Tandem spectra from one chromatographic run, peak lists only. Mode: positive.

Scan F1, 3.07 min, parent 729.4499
# mass,Intensity [%]
726.534,7
729.451,100

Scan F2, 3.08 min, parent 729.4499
# mass,Intensity [%]
87.044,25
137.053,22
329.135,10
398.275,25
537.483,32
596.443,15
663.426,26
695.335,7
712.621,4
729.451,100

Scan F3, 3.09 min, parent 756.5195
# mass,Intensity [%]
185.114,2
225.146,1
233.147,1
249.179,1
407.288,1
447.314,1
515.326,1
653.439,1
671.445,4
672.452,1
689.467,3
690.493,1
707.464,1
756.527,100

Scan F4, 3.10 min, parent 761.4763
# mass,Intensity [%]
755.994,1
761.485,100

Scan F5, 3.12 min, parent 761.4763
# mass,Intensity [%]
149.528,1
761.477,100

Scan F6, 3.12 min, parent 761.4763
# mass,Intensity [%]
170.119,1
471.283,4
507.268,2
507.886,2
689.452,3
756.854,1
761.482,100

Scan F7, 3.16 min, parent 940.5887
# mass,Intensity [%]
132.099,100
809.443,33

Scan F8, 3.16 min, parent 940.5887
# mass,Intensity [%]
123.038,10
233.084,8
235.136,6
423.306,8
600.547,5
657.500,10
658.449,10
771.613,1
893.493,7
895.789,5
897.334,18
938.161,3
940.592,100

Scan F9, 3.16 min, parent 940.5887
# mass,Intensity [%]
176.130,36
423.776,18
482.172,30
501.186,34
546.391,16
553.332,16
649.353,62
657.466,40
658.461,69
659.329,22
797.650,27
856.571,22
887.457,22
940.594,100

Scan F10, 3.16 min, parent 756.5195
# mass,Intensity [%]
153.089,8
167.104,10
197.110,7
243.184,5
387.245,5
461.332,8
655.515,4
671.460,10
689.456,17
690.451,6
726.415,8
738.460,7
741.628,5
756.527,100

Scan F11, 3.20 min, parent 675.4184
# mass,Intensity [%]
675.424,100

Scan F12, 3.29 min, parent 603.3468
# mass,Intensity [%]
298.133,1
599.852,1
603.352,100

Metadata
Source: Antarctic bacteria
MS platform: Agilent QTOF
This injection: treatment: untreated control; medium: ISP2
Dataset: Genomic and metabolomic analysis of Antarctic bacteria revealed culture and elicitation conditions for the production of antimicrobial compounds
